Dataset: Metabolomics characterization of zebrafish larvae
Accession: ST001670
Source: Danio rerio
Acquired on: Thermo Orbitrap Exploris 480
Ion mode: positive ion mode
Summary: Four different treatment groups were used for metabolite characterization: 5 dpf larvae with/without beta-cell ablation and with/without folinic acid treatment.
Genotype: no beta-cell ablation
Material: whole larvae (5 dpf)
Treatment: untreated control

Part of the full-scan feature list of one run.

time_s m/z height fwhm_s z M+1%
172 472.342 7.8e6 4 1 31
172 180.081 3.2e6 5 1 5
172 487.353 1.6e6 4 1 32
172 450.358 1.2e6 3 1 26
172 257.074 1.2e6 3 1 11
173 568.340 1.2e8 3 1 34
173 542.324 2.2e7 3 1 33
173 520.340 1.4e7 4 1 30
173 496.340 1.1e7 4 1 26
173 400.342 6.0e6 3 1 27
173 522.356 5.7e6 4 1 28
173 303.174 4.4e6 5 1 13
173 270.106 4.3e6 5 1 14
173 426.358 3.8e6 4 1 24
173 554.288 3.8e6 5 1 34
173 424.342 3.7e6 3 1 32
173 446.327 3.1e6 4 1 33
173 544.340 2.6e6 4 1 32
173 500.277 1.5e6 4 1 26
173 518.324 1.5e6 4 1 29
173 398.327 1.4e6 3 1 25
173 441.369 1.3e6 4 1 29
173 570.284 1.1e6 5 1 36
173 461.337 1.1e6 3 1 26
173 415.353 1.1e6 3 1 23
173 190.097 1.0e6 4 - -
174 526.293 7.8e6 4 1 29
174 345.087 4.9e6 5 1 23
174 494.324 3.1e6 4 1 25
174 343.296 2.0e6 4 1 25
174 526.315 1.4e6 4 1 26
174 468.309 1.4e6 4 1 25
174 601.278 1.3e6 4 1 33
174 386.255 1.1e6 4 1 23
174 619.288 1.1e6 4 1 28
174 333.086 1.1e6 4 1 9
174 448.154 1.0e6 4 1 24
174 359.258 1.0e6 4 1 21
174 289.158 4.7e6 5 1 14
174 220.083 3.0e6 7 1 9
174 463.128 1.4e6 5 1 27
174 498.283 1.3e6 4 1 26
174 332.331 1.1e6 3 1 22
174 447.146 1.0e6 4 - -
174 839.561 8.4e5 27 - -
175 328.139 3.9e6 7 1 17
175 166.086 3.1e6 7 1 10
177 345.221 1.5e6 4 1 20
177 280.104 1.0e6 18 - -
177 284.295 9.5e5 7 1 19
178 180.066 2.1e6 10 1 8
178 627.535 1.2e6 21 1 47
182 295.093 3.3e6 20 1 14
183 432.280 8.2e5 22 1 21
185 275.143 3.2e6 25 - -
185 279.170 9.1e5 6 1 17
185 388.254 1.0e6 40 1 19
187 344.228 1.2e6 37 1 16
187 298.097 9.4e5 30 - -
191 392.374 2.0e6 18 1 24
194 239.149 2.4e6 31 - -
194 375.347 2.2e6 18 - -
194 300.202 1.2e6 34 1 15
197 256.176 1.2e6 30 1 12
197 281.114 8.4e5 31 1 17
198 217.105 8.2e5 27 - -
200 212.149 1.2e6 25 - -
201 428.374 3.2e6 13 1 29
203 195.123 9.6e6 26 1 9
204 206.139 9.1e5 25 1 11
206 124.087 1.4e6 3 - -
206 790.560 1.1e6 25 - -
209 151.096 3.6e6 18 1 8
209 168.123 1.6e6 21 1 7
210 450.416 1.5e6 20 1 29
213 570.354 1.8e6 16 1 26
213 456.405 9.4e5 14 1 30
215 568.340 1.3e7 18 1 34
216 338.342 7.3e6 12 1 24
216 826.538 4.1e6 18 1 52
217 81.045 1.8e6 48 - -
217 675.676 1.6e6 12 1 47
222 550.387 4.9e6 10 1 30
222 438.298 2.3e6 11 1 24
222 220.083 1.7e6 33 - -
222 542.324 1.6e6 18 1 31
222 522.356 2.0e7 16 1 30
222 520.340 4.5e6 19 1 29
226 524.371 2.5e7 9 1 29
226 510.356 3.8e6 9 1 28
226 81.045 1.8e6 6 - -
226 526.293 1.5e6 20 1 32
226 578.418 1.3e6 12 1 37
226 538.387 8.8e5 10 1 32
228 496.340 6.6e7 10 1 27
228 552.403 1.4e6 11 - -
231 713.067 2.0e6 17 1 9
231 711.070 1.6e6 17 1 9
231 508.340 1.4e6 12 - -
231 494.325 1.3e6 16 1 29
231 709.073 9.1e5 16 1 9
231 717.061 8.8e5 17 - -
235 480.309 2.0e6 9 1 30
236 482.324 1.5e7 7 1 26
236 482.357 2.0e6 7 1 26
236 295.093 1.6e6 8 1 16
236 254.102 1.5e6 7 1 13
236 81.045 1.4e6 6 - -
238 468.309 1.3e6 8 1 21
238 222.099 2.5e7 32 1 10
238 852.554 2.2e7 24 1 53
239 454.293 6.2e6 9 1 23
239 810.507 3.1e6 25 1 53
239 275.142 1.4e6 18 1 14
241 854.566 4.4e6 67 - -
241 94.729 8.4e5 24 - -
243 294.083 1.9e6 33 - -
247 828.554 2.8e6 27 - -
247 342.118 2.6e6 33 1 16
247 280.104 1.3e6 23 1 13
249 195.100 2.1e6 26 - -
249 829.557 1.6e6 27 - -
257 111.055 1.0e6 20 - -
258 81.045 1.7e6 21 - -
258 878.569 2.8e7 28 1 57
258 836.522 9.6e6 29 1 56
258 97.620 1.0e6 26 - -
260 111.055 1.1e6 4 - -
262 81.045 1.8e6 4 - -
263 762.544 8.3e5 32 - -
264 81.045 1.9e6 6 1 6
265 218.067 1.4e6 28 - -
266 236.078 6.8e7 28 1 9
266 297.103 5.4e6 30 - -
266 194.067 1.7e6 29 - -
266 591.191 1.6e6 23 1 28
266 237.075 1.0e6 25 - -
268 296.099 4.5e7 30 - -
268 778.538 3.4e6 43 1 45
268 318.081 2.6e6 34 1 12
268 208.083 1.2e6 28 - -
269 278.088 2.3e7 30 1 12
269 295.093 3.1e6 22 - -
270 81.045 1.7e6 5 - -
272 313.126 9.2e5 27 - -
273 111.055 1.4e6 11 - -
275 81.045 1.8e6 9 - -
276 192.159 4.9e6 12 1 10
279 85.076 1.4e6 3 - -
282 804.554 1.3e7 40 1 49
282 855.572 2.2e6 55 - -
283 881.586 2.3e6 50 1 34
283 766.537 9.6e5 33 - -
285 81.045 1.9e6 8 - -
287 839.541 8.3e5 35 - -
289 154.053 1.1e6 20 - -
290 111.055 1.4e6 119 - -
292 280.104 9.1e5 30 - -
293 81.045 1.7e6 8 - -
294 282.120 5.9e6 28 1 12
294 721.586 2.6e6 27 1 41
294 754.538 1.4e6 37 1 47
294 776.559 1.2e6 33 1 49
300 245.186 1.6e6 20 - -
303 830.569 1.7e7 35 1 54
303 788.522 2.2e6 29 1 47
303 81.045 1.7e6 6 - -
304 146.051 2.8e6 3 - -
307 146.064 1.3e6 8 - -
312 820.585 1.8e6 44 - -
312 81.045 1.7e6 8 - -
313 138.049 1.7e6 21 1 2
314 159.028 9.9e5 17 - -
315 137.046 3.1e7 20 - -
315 146.051 1.5e7 19 - -
316 273.084 1.1e6 17 - -
317 81.045 1.9e6 5 - -
318 146.063 8.5e5 5 - -
319 792.553 2.8e6 48 1 49
319 821.589 1.0e6 42 - -
319 145.047 1.7e6 22 - -
319 192.159 1.7e6 10 1 11
319 856.582 1.2e6 81 - -
320 318.081 9.9e5 22 1 13
321 296.099 4.9e6 24 1 11
321 86.729 1.3e6 14 - -
322 194.067 2.1e6 23 1 8
325 236.078 3.6e7 28 1 9
327 730.538 1.4e6 47 - -
330 81.045 1.9e6 15 - -
333 260.075 3.6e6 29 1 11
334 780.554 4.9e7 35 1 51
334 703.575 1.1e7 36 1 45
334 86.729 1.9e6 29 - -
334 475.180 1.8e6 20 - -
334 738.507 1.1e6 31 1 43
334 86.840 9.4e5 35 - -
335 238.093 1.5e8 24 1 10
335 220.083 3.2e6 26 1 11
335 192.088 2.4e6 24 - -
336 239.090 2.0e6 25 - -
337 165.065 1.1e6 24 - -
337 114.066 1.0e6 28 - -
337 238.106 1.2e6 23 - -
338 782.564 9.3e6 41 1 32
338 756.554 3.5e6 45 1 46
338 818.569 1.8e6 36 1 47
344 81.045 1.9e6 5 - -
345 164.057 1.6e7 29 - -
347 188.067 1.7e6 18 - -
347 175.062 1.4e6 28 - -
347 166.072 1.3e6 27 1 8
347 165.060 1.1e6 28 - -
348 89.620 1.7e6 25 - -
350 790.575 1.5e6 52 1 57
351 784.578 8.5e5 42 - -
355 705.588 2.0e6 36 - -
356 832.584 5.8e6 75 - -
356 741.591 3.4e6 14 1 45
356 809.581 2.0e6 43 - -
356 89.620 1.9e6 13 - -
356 759.573 1.1e6 37 1 37
356 89.731 9.9e5 27 - -
357 794.566 8.8e5 57 1 50
358 81.045 2.0e6 18 - -
358 89.731 9.5e5 5 - -
363 764.522 3.4e6 43 1 49
363 758.569 2.4e6 37 - -
364 806.569 5.1e7 43 1 51
364 833.588 3.0e6 53 1 35
364 732.554 1.6e6 38 1 46
364 706.539 9.6e5 32 1 44
366 81.045 1.6e6 5 - -
367 224.114 1.2e6 16 - -
370 236.078 6.7e6 3 1 10
370 296.099 2.1e6 3 1 11
370 278.088 1.1e6 3 - -
371 220.118 5.1e7 4 1 10
371 230.145 1.5e7 4 - -
371 214.065 1.2e7 5 1 8
371 504.171 3.6e6 4 1 22
371 229.142 2.5e6 3 - -
371 242.100 2.2e6 3 1 8
371 81.045 1.8e6 4 - -
371 231.170 1.7e6 11 1 11
371 202.107 1.4e6 3 1 10
372 314.181 1.8e6 4 1 15
372 358.207 1.4e6 4 1 19
372 223.054 1.1e6 27 - -
372 231.084 1.0e6 4 - -
372 402.234 9.8e5 4 1 16
373 209.102 1.6e6 4 1 11
373 270.155 1.3e6 4 1 13
373 253.128 1.0e6 4 1 12
373 348.104 3.2e7 4 1 13
373 200.049 5.2e6 5 1 7
373 345.079 1.4e6 4 - -
373 81.045 1.3e6 5 - -
373 139.050 8.8e5 4 - -
374 217.118 1.3e6 4 1 10
375 288.101 3.8e7 4 1 12
375 357.177 5.8e6 4 1 15
375 402.358 1.1e6 5 1 21
375 399.337 8.4e5 3 1 32
376 268.129 2.6e6 5 1 13
376 169.075 1.5e6 5 - -
377 402.130 9.9e6 4 1 22
377 407.119 1.2e6 16 1 19
377 351.337 9.3e5 4 1 24
377 353.353 1.6e6 4 1 26
378 327.337 2.0e6 4 1 22
378 217.155 1.5e6 4 1 10
379 212.118 3.3e7 3 1 14
379 274.176 1.5e6 3 1 12
380 204.044 4.8e6 4 1 7
381 254.088 4.0e6 9 1 10
381 130.159 1.7e6 3 1 9
382 246.206 1.1e6 22 1 14
382 247.094 9.1e5 20 - -
382 208.108 5.9e6 8 1 12
383 298.166 2.0e6 3 1 18
383 262.119 1.0e6 4 1 15
384 228.113 4.0e7 3 1 14
384 226.098 8.4e5 3 - -
385 155.154 3.6e7 3 1 10
385 230.129 1.1e6 4 1 14
386 203.139 2.0e6 5 1 12
386 233.150 1.1e6 9 1 13
387 246.170 1.1e7 8 1 13
388 81.045 1.4e6 6 - -
388 266.139 2.7e6 7 1 16
388 291.070 1.0e6 7 1 13
388 274.105 9.8e5 8 - -
388 252.073 8.9e5 6 1 10
389 137.046 1.6e6 7 1 6
389 269.088 1.5e6 7 1 10
389 200.049 1.3e6 10 1 8
389 146.051 1.0e6 9 - -
389 211.069 9.4e5 7 1 9
390 284.122 1.4e7 5 1 17
390 301.112 6.9e6 4 1 16
390 283.101 1.7e6 5 1 17
390 299.096 1.2e6 4 1 15
393 152.057 3.4e7 7 1 5
393 288.101 1.9e6 5 1 13
393 303.106 1.4e6 5 1 9
393 627.187 1.4e6 5 1 26
393 81.045 1.1e6 4 - -
394 174.039 4.3e6 8 1 6
394 190.013 1.1e6 9 1 5
394 325.088 1.1e6 7 1 10
395 389.128 1.3e7 6 1 21
396 270.106 2.5e6 8 1 14
396 504.171 1.3e6 5 1 23
396 212.103 3.7e6 11 1 9
396 180.052 2.1e6 9 1 6
398 282.156 8.7e5 7 1 12
400 205.097 2.1e7 7 1 12
400 138.055 8.9e6 6 1 8
400 159.092 3.8e6 6 1 10
400 196.108 9.4e5 6 1 10
400 228.080 8.2e5 5 1 10
401 188.071 1.2e7 7 1 12
401 238.093 2.7e7 8 1 9
402 260.075 8.1e6 8 1 9
402 276.049 1.9e6 8 1 8
403 178.134 8.4e5 5 1 10
403 232.154 5.1e6 6 1 13
404 166.086 8.1e7 7 1 10
404 303.112 5.6e6 5 1 12
404 120.081 5.1e6 5 1 8
404 182.067 2.6e6 5 1 6
405 81.045 1.0e6 3 - -
406 244.093 1.4e6 5 1 10
407 229.155 1.2e6 14 1 14
407 319.107 1.1e6 7 1 11
407 132.102 6.9e7 7 1 0
407 86.096 1.0e7 7 1 5
407 133.105 4.5e6 7 1 2
412 146.118 3.1e7 5 1 8
412 87.044 2.6e6 4 1 4
412 383.138 1.7e6 5 1 17
412 81.045 1.2e6 7 - -
413 202.180 3.6e6 5 1 11
413 152.057 3.5e6 5 1 6
413 258.109 1.4e6 5 1 11
413 284.099 3.8e6 5 1 14
413 289.116 2.5e6 5 1 5
415 212.103 5.1e6 5 1 10
415 285.145 2.5e6 5 1 13
415 165.051 1.6e6 37 - -
415 100.112 2.7e6 3 1 6
415 188.054 8.5e5 5 1 7
416 166.072 8.6e6 6 1 7
416 81.045 1.1e6 9 - -
417 218.139 8.8e6 5 1 10
417 220.069 3.8e6 5 1 10
417 236.043 9.4e5 5 - -
417 160.097 8.4e5 4 - -
418 198.087 3.1e8 5 1 9
418 156.077 3.6e6 5 1 10
418 199.085 3.2e6 5 - -
418 180.077 1.6e6 5 1 14
418 110.071 1.5e6 5 - -
418 152.082 1.3e6 5 1 7
419 262.091 2.2e6 4 1 9
419 236.078 2.0e6 7 1 11
419 240.109 2.1e7 5 1 11
419 254.089 4.3e6 7 1 10
419 238.094 2.0e6 5 1 11
420 315.167 5.4e6 9 1 14
421 133.032 1.8e6 7 - -
421 104.053 1.1e6 7 - -
421 150.058 2.0e7 7 1 5
422 118.086 1.8e8 8 1 0
422 119.090 1.0e7 8 1 5
423 235.165 8.8e7 5 1 11
423 257.147 2.8e6 4 1 10
423 352.244 2.0e6 3 1 13
423 156.042 1.4e6 6 1 7
423 140.068 1.3e6 7 1 9
423 212.092 1.2e7 6 1 11
423 195.065 1.8e6 6 1 13
424 176.139 2.9e6 10 - -
425 144.102 1.0e6 7 1 11
425 81.045 9.3e5 7 1 7
427 840.189 1.0e6 4 - -
428 182.081 2.0e8 5 1 10
428 165.055 2.8e7 5 1 9
428 179.005 7.2e6 4 1 5
428 136.076 3.5e6 5 1 8
428 147.044 3.3e6 5 1 9
428 261.145 2.2e6 5 1 15
428 123.044 1.3e6 6 1 11
428 262.165 1.1e6 4 1 15
428 119.049 1.0e6 5 1 9
428 150.077 9.4e5 5 - -
428 183.079 8.7e5 5 - -
428 307.096 3.6e6 5 1 13
428 148.097 8.3e5 6 - -
